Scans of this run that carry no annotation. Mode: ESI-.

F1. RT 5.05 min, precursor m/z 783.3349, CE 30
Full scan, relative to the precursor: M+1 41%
126.9049 [999] 148.8337 [458] 148.8216 [181] 148.8271 [164] 148.8398 [161] 148.8456 [158] 148.8515 [143] 148.8157 [140] 238.9317 [132] 148.8097 [129] 148.8570 [97] 764.6981 [93] 355.9888 [90] 148.8796 [89] 99.0245 [88] 358.0970 [87] 202.2108 [79] 126.8758 [78]

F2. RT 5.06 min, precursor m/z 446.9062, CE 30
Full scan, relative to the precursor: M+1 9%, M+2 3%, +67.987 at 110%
174.9561 [999] 242.9437 [98] 146.9612 [61]

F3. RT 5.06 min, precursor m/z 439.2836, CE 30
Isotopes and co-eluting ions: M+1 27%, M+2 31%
166.9243 [999] 174.9560 [356] 409.1289 [338] 75.9454 [320] 210.8045 [298] 78.9751 [294] 232.9830 [292]

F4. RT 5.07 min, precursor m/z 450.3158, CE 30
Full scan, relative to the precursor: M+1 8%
415.1575 [999] 408.3025 [870] 140.0097 [852]

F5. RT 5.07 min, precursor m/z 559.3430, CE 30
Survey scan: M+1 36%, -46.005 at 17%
277.1229 [999] 253.2168 [217] 146.0820 [160] 130.0329 [123] 217.1192 [119] 218.9823 [95] 462.8326 [89] 244.1364 [66]

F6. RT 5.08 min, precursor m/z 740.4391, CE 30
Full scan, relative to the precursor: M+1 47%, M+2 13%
407.8719 [999] 84.0088 [931] 538.2235 [786] 481.0419 [754] 480.1237 [732] 205.7588 [720] 193.0465 [661] 239.1624 [617] 97.9065 [588] 246.0545 [562]

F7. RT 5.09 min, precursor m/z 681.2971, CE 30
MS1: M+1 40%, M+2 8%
681.2941 [999] 653.3030 [803] 129.8236 [319] 427.2299 [306] 175.1851 [294] 303.7430 [294] 263.8573 [289] 253.0687 [279]

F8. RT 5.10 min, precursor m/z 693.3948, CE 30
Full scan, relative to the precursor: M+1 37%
655.4216 [999] 657.4302 [456] 437.2527 [428] 527.4902 [215] 534.6981 [210] 662.2297 [210] 526.2832 [203] 384.2385 [192] 182.1071 [188]

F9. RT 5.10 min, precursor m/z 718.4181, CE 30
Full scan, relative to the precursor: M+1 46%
112.9854 [999] 407.4305 [998] 603.3754 [984] 407.3988 [980] 612.7377 [920] 407.3636 [915] 153.9739 [878] 86.9050 [851] 127.0513 [835] 88.0979 [812]

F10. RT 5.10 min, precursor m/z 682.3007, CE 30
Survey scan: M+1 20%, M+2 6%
654.3085 [999] 482.8761 [778] 644.9889 [697] 75.9579 [692] 118.0036 [675] 389.6899 [659] 91.9819 [647] 538.1527 [647] 132.0742 [629] 210.8029 [623] 393.4119 [599] 99.1299 [589]

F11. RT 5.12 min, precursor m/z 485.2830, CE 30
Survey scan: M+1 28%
485.2831 [999] 231.9493 [12] 235.9241 [12] 112.9852 [12] 200.7656 [11] 454.0633 [11] 338.0170 [11] 465.7560 [11] 126.1524 [11] 250.9660 [10] 141.8426 [9]

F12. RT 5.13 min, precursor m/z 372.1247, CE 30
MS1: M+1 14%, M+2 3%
100.9335 [999] 99.9257 [690] 327.1271 [469] 116.9284 [386] 145.9304 [157] 283.1371 [129] 144.9230 [107] 101.9404 [86] 84.9384 [76] 297.7407 [44] 137.9336 [43] 233.7681 [39] 367.9192 [38] 88.0607 [37] 130.0237 [35] 87.9431 [34]

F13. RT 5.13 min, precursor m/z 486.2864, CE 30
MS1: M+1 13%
486.2864 [999] 409.4935 [45] 379.4555 [42] 143.8458 [36] 98.9650 [35] 233.8732 [34]

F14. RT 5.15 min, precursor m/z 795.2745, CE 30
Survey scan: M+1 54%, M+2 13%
100.9336 [999] 158.9755 [442] 685.2456 [50] 248.0953 [49] 432.3421 [46] 86.0795 [44] 122.9875 [44]

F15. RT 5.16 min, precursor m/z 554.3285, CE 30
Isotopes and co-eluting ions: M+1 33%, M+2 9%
327.1270 [999] 116.9283 [140] 283.1373 [87] 269.2476 [43] 298.9642 [42] 447.9229 [40] 228.9474 [36]

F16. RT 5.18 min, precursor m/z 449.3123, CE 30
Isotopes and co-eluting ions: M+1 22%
244.8982 [999] 142.0204 [469] 415.2727 [448] 294.0452 [431] 212.0316 [426] 149.8861 [416] 140.0026 [384]

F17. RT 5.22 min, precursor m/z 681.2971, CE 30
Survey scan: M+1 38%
451.0133 [999] 614.0561 [990] 188.0948 [990] 75.0929 [936] 503.9421 [930] 407.2325 [917] 157.8944 [906] 416.2412 [904]

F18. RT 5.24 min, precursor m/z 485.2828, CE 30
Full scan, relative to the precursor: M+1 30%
485.2830 [999] 133.1184 [23] 295.1077 [22] 112.9853 [22] 187.9296 [22] 303.8515 [21]

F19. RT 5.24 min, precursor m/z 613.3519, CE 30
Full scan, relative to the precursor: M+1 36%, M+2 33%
537.9305 [999] 271.2278 [970] 334.3154 [959] 366.6674 [874] 157.9996 [855] 426.6949 [849] 75.8879 [846] 160.9770 [757]

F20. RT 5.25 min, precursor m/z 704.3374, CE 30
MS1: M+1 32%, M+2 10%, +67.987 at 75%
112.9856 [999] 430.1548 [67] 179.7839 [61] 87.0718 [55] 126.9068 [55] 80.0069 [54]

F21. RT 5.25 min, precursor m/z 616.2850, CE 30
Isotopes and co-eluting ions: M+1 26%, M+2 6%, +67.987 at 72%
480.3101 [999] 283.2644 [900] 196.0391 [107] 569.3308 [89] 111.9984 [73] 287.8234 [71] 301.7587 [71] 265.1963 [69]

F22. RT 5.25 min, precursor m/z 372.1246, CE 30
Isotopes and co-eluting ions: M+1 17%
100.9336 [999] 327.1280 [599] 99.9258 [554] 116.9284 [424] 283.1380 [172] 145.9308 [163] 144.9240 [109] 101.9412 [97] 84.9387 [85] 190.1354 [83] 298.7891 [82] 131.1590 [76]

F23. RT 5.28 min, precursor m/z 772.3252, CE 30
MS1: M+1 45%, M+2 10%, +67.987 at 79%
112.9855 [999] 148.8332 [497] 148.8451 [174] 148.8212 [159] 499.1603 [99] 223.1418 [95] 425.0189 [94] 445.3328 [86] 108.1464 [86] 349.8957 [84]

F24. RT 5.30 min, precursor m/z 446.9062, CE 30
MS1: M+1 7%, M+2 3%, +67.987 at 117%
174.9561 [999] 242.9436 [107] 146.9608 [53]

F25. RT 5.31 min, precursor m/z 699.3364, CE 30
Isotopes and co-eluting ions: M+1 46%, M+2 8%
100.9335 [999] 158.9755 [550]

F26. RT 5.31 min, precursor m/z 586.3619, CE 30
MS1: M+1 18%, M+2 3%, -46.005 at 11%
277.1230 [999] 278.1263 [622] 146.0822 [191] 280.2365 [171] 217.1193 [158] 279.2331 [112] 130.0331 [95] 218.1230 [74] 148.8362 [74] 148.8275 [55] 148.8197 [48] 148.8443 [45] 147.0853 [40] 279.2503 [37] 148.8521 [36] 147.0596 [35] 128.0713 [35] 148.8117 [32]

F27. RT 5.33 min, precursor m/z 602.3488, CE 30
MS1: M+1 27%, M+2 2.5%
409.1915 [999] 598.4670 [825] 598.2917 [783] 184.0347 [763] 409.1542 [752] 180.9454 [743] 79.9335 [732] 333.9858 [689]

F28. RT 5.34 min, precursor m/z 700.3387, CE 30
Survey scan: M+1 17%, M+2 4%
100.9336 [999] 158.9755 [580] 101.9337 [306] 159.9754 [212] 112.9855 [63] 295.3244 [55] 591.2388 [53] 554.6713 [52] 388.4637 [50] 288.0945 [46] 202.7740 [46] 75.8927 [45] 213.0431 [45] 302.7231 [45]

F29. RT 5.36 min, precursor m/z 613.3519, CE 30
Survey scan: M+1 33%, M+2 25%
146.1245 [999] 396.0428 [920] 290.1002 [866] 145.9824 [799] 134.1022 [789] 88.9833 [725]

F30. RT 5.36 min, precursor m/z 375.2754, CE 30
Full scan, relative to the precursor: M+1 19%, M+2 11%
102.9568 [999] 112.9853 [190] 78.9586 [69] 170.9442 [52] 203.8686 [50] 237.2605 [49]

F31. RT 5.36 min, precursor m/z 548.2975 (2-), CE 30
480.3099 [999] 283.2645 [965] 173.4910 [366] 173.4817 [135] 860.8016 [70] 78.5619 [66] 465.7148 [65] 277.3544 [62] 196.0377 [60] 539.0101 [59] 406.1966 [58] 410.3849 [58] 907.0807 [57] 208.7811 [57] 249.2930 [56] 237.7649 [55] 137.8373 [54] 131.5161 [51]

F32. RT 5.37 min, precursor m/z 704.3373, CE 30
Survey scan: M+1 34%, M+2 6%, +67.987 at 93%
112.9857 [999] 476.4476 [108] 545.6423 [100] 233.0339 [97] 251.8744 [96] 187.0196 [81] 95.9775 [80] 230.8147 [79]

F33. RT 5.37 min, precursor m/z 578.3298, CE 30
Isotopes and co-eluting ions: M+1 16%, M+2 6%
277.1230 [999] 278.1259 [577] 571.4359 [285] 528.0877 [276] 279.2325 [267] 207.0697 [257] 460.1834 [248] 327.8762 [245] 75.0059 [244] 381.7686 [233] 88.1113 [232] 84.9222 [230]

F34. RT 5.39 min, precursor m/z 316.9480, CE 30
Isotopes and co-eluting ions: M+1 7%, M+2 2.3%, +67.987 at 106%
112.9855 [999]

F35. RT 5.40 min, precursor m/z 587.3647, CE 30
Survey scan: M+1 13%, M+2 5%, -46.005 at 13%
279.1173 [999] 278.1265 [969] 277.1229 [842] 146.0825 [410] 217.1192 [354] 279.2331 [268] 132.0289 [176] 218.1232 [105] 128.0709 [92] 387.8875 [90] 147.0590 [86] 439.4313 [84] 303.8083 [81] 130.0334 [78] 576.1899 [77] 358.3957 [76] 105.0654 [71]

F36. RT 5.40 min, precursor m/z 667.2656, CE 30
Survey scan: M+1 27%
126.9050 [999] 148.8346 [226] 242.9437 [151] 174.9557 [148] 148.8279 [99] 148.8223 [95] 148.8463 [91] 148.8405 [84] 190.9283 [83] 112.9855 [60] 148.8162 [60] 148.8522 [49] 156.9783 [44] 509.9166 [44] 96.1244 [44] 89.1066 [39]

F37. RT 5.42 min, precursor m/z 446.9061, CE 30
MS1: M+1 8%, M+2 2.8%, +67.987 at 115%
174.9561 [999] 242.9435 [92] 173.4841 [56] 146.9610 [53] 173.4931 [37]

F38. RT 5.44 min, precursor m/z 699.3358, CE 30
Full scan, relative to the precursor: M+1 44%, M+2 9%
100.9336 [999] 158.9755 [669] 115.9203 [76]

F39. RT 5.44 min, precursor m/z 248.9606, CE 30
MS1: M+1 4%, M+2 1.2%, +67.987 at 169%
112.9855 [999] 173.4896 [130] 85.7071 [36] 81.8567 [36] 215.5858 [34] 219.4134 [34] 211.2969 [33] 129.4485 [32]

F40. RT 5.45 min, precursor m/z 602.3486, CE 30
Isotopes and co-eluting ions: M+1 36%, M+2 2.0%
463.9274 [999] 202.1616 [975] 247.2632 [923] 520.8342 [907] 519.4703 [905] 266.7349 [891] 142.8668 [880] 215.1874 [837] 371.8986 [812] 175.8077 [734] 141.0479 [727]

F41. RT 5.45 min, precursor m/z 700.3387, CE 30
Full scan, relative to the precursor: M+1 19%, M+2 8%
100.9336 [999] 158.9754 [449] 101.9336 [296] 159.9755 [165] 353.8143 [62] 486.7832 [62] 91.8836 [61] 331.8742 [59] 458.1429 [57] 462.3542 [57] 151.0214 [56] 104.8497 [55] 458.5443 [51] 144.9892 [51] 408.6835 [50] 263.7075 [48] 78.0890 [46]

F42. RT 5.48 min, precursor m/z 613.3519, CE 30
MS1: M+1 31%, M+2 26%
168.9239 [999] 307.3215 [998] 304.0194 [959] 122.0898 [889] 91.8740 [856] 149.0122 [818]

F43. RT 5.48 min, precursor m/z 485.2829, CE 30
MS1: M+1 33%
485.2840 [999] 112.9855 [70] 269.2493 [64] 435.6869 [61] 98.8932 [58] 404.8708 [55] 349.4258 [55] 407.2103 [54] 159.8353 [51] 131.9747 [49] 87.0870 [49]

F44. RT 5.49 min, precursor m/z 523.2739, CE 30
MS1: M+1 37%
523.2739 [999] 307.2646 [746] 112.9855 [290] 302.1936 [75] 88.9686 [72] 109.9258 [71] 296.3285 [68] 138.9701 [66]

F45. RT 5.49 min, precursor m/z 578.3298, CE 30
277.1228 [999] 278.1268 [418] 355.1639 [410] 250.9657 [406] 91.9628 [357] 166.0528 [342]

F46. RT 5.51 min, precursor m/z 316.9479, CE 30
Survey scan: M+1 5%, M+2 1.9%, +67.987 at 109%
112.9855 [999]

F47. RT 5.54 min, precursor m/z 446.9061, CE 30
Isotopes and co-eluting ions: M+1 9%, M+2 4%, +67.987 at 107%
174.9561 [999] 242.9439 [94] 146.9610 [40]

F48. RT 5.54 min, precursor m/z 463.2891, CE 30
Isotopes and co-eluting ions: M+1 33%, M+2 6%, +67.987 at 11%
463.2890 [999] 96.9600 [240] 174.9559 [104] 190.9283 [72] 146.9387 [46] 360.3513 [23] 290.2439 [22] 123.9225 [20]

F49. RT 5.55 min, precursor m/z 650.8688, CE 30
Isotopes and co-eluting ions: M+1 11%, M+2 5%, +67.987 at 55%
242.9436 [999] 174.9561 [998] 310.9315 [205] 179.2076 [54] 205.9971 [54] 182.8030 [51] 248.1959 [50] 205.9476 [49]

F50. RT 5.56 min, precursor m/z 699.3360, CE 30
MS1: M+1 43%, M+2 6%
100.9335 [999] 158.9753 [370] 409.0708 [319] 112.9855 [236] 549.9561 [194] 588.5916 [190] 109.1254 [188] 98.8617 [177] 448.1528 [170] 290.9489 [169] 262.0556 [165] 76.8851 [156]

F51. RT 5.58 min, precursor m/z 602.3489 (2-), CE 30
173.4907 [999] 409.6606 [485] 774.0882 [423] 1083.1407 [413] 128.2344 [402] 158.0768 [401] 226.4264 [386] 177.0868 [357] 92.3590 [355] 102.1537 [343] 132.7938 [343] 87.7063 [341] 156.4546 [336] 113.9289 [326]

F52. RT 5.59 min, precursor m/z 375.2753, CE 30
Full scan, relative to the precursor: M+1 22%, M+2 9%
102.9568 [999] 112.9856 [238] 170.9441 [78] 78.9587 [49] 167.1322 [47] 290.7080 [44] 253.9200 [43] 372.4151 [41]

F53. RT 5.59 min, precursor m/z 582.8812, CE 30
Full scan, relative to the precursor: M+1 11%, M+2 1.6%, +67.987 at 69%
174.9561 [999] 242.9437 [797] 310.9318 [91]

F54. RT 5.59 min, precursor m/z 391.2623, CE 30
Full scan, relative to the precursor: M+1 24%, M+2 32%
186.9388 [999] 186.9292 [808] 254.9268 [515] 102.9565 [298] 179.0979 [147]

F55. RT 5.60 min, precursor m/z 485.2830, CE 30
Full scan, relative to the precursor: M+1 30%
485.2832 [999] 156.8943 [56] 82.0263 [34] 112.9851 [32] 107.8649 [29] 105.9126 [28]

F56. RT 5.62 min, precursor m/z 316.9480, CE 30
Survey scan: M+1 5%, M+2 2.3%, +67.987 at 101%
112.9855 [999]

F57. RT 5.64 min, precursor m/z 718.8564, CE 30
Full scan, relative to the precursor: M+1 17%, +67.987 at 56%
242.9438 [999] 174.9560 [738] 148.8341 [455] 310.9305 [286] 350.2698 [111] 190.8224 [90] 287.3301 [90] 378.9179 [86]

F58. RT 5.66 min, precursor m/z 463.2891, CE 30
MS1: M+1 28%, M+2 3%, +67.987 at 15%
463.2893 [999] 96.9600 [287] 174.9561 [241] 146.9386 [127] 190.9288 [60] 112.9860 [49] 406.6970 [49] 194.7834 [40] 403.6696 [39] 309.3231 [39] 182.8694 [34] 185.0809 [34] 119.9312 [31]

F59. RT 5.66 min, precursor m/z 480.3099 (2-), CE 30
283.2644 [999] 480.3094 [223] 173.4880 [185] 196.0379 [87] 214.0486 [39]

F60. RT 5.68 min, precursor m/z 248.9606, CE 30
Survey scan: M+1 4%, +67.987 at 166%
112.9856 [999]

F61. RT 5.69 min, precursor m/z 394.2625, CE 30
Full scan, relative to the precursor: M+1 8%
130.0873 [999] 145.9415 [782] 131.0906 [424] 189.9312 [245] 115.0530 [223] 372.8735 [208] 302.8549 [206] 101.9722 [200] 221.0011 [194] 162.9889 [193] 146.1096 [192] 134.0208 [191] 179.1595 [186]

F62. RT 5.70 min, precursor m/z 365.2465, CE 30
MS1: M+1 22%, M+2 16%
148.8318 [999] 297.2437 [846] 148.8385 [435] 148.8441 [419] 148.8201 [403] 148.8499 [364] 92.9280 [340] 148.8257 [336] 160.9762 [310] 251.2388 [270] 148.8557 [267] 102.9567 [261] 148.8141 [245] 278.9528 [185] 343.4110 [183] 210.7926 [178] 151.9090 [165]

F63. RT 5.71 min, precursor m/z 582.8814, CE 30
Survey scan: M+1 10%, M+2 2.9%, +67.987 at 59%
174.9561 [999] 242.9437 [757] 454.3423 [99] 310.9318 [58] 436.3311 [53] 406.7206 [41] 125.8620 [36] 146.9607 [34] 494.2929 [33] 155.1466 [33] 157.1563 [33] 416.4654 [33] 220.8207 [32]

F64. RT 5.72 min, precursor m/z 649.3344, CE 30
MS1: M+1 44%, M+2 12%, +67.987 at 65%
112.9855 [999] 453.3379 [818] 513.3584 [394] 435.3275 [170] 104.9538 [153] 299.7070 [120] 91.8864 [119] 530.4301 [105]

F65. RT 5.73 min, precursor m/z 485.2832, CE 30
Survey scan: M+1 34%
485.2848 [999] 269.2483 [103] 112.9852 [79] 217.1327 [61] 121.0324 [52]

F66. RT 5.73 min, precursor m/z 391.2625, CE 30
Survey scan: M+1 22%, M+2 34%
186.9394 [999] 186.9296 [604] 254.9272 [445] 102.9568 [180] 161.0970 [152] 266.7421 [128] 192.0257 [127]

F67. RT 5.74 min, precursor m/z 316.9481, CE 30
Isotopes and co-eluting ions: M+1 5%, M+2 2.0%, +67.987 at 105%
112.9855 [999] 173.4876 [38]

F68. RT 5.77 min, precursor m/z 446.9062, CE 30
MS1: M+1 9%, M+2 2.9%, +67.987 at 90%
174.9561 [999] 242.9435 [92] 146.9612 [52]

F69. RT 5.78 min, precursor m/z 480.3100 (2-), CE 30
283.2647 [999] 480.3100 [240] 196.0377 [93] 173.4839 [77] 173.4928 [54] 87.9655 [40] 372.7747 [39] 654.1475 [39] 175.6942 [39] 654.3500 [38] 407.1214 [37] 133.7246 [37] 475.9450 [37] 809.3139 [35] 408.4741 [34] 354.4832 [34] 229.2935 [34] 109.3086 [33]

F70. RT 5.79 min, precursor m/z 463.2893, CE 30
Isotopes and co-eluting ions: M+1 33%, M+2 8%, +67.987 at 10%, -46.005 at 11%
463.2895 [999] 96.9601 [211] 174.9560 [197] 190.9282 [62] 146.9385 [60] 441.4154 [45] 276.2776 [44] 416.9888 [43] 276.0407 [41] 429.1800 [40] 216.8128 [38] 75.9330 [37] 144.1075 [36] 160.1003 [36] 309.8611 [36]

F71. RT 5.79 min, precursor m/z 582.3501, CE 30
148.8354 [999] 454.3419 [822] 148.8270 [649] 436.3297 [508] 148.8429 [503] 297.2804 [397] 148.8199 [393] 148.8123 [353] 148.8503 [349] 148.8647 [270] 148.8573 [251] 514.3651 [248] 155.9469 [215] 522.3569 [197] 511.7264 [186] 110.8662 [171] 134.8631 [165]

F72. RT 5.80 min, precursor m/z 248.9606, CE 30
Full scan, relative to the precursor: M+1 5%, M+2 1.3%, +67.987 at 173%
112.9855 [999] 173.4842 [39]

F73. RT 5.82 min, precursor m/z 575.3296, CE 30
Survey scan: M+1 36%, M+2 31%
277.1232 [999] 368.0651 [167] 325.7183 [160] 408.7954 [159] 369.9760 [148] 373.4579 [145] 305.1515 [143] 554.1340 [140] 292.8626 [137] 175.9705 [131] 173.1615 [127]

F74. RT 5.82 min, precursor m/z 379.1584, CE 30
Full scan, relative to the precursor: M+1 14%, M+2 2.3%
116.9285 [999] 174.9561 [796] 379.1583 [448] 99.9257 [444] 100.9336 [333] 146.9612 [181] 84.9386 [179] 317.1579 [144] 335.1687 [104] 361.1485 [92] 343.1374 [77] 115.9204 [33]

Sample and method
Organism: Helicoverpa armigera
MS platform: Thermo Fusion Tribrid Orbitrap
Treatment: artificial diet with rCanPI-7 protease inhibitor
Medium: artificial diet
Method: negative mode
Material: whole larvae
Time: mid response (12-24 h)
Run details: sample source: Mid
Study: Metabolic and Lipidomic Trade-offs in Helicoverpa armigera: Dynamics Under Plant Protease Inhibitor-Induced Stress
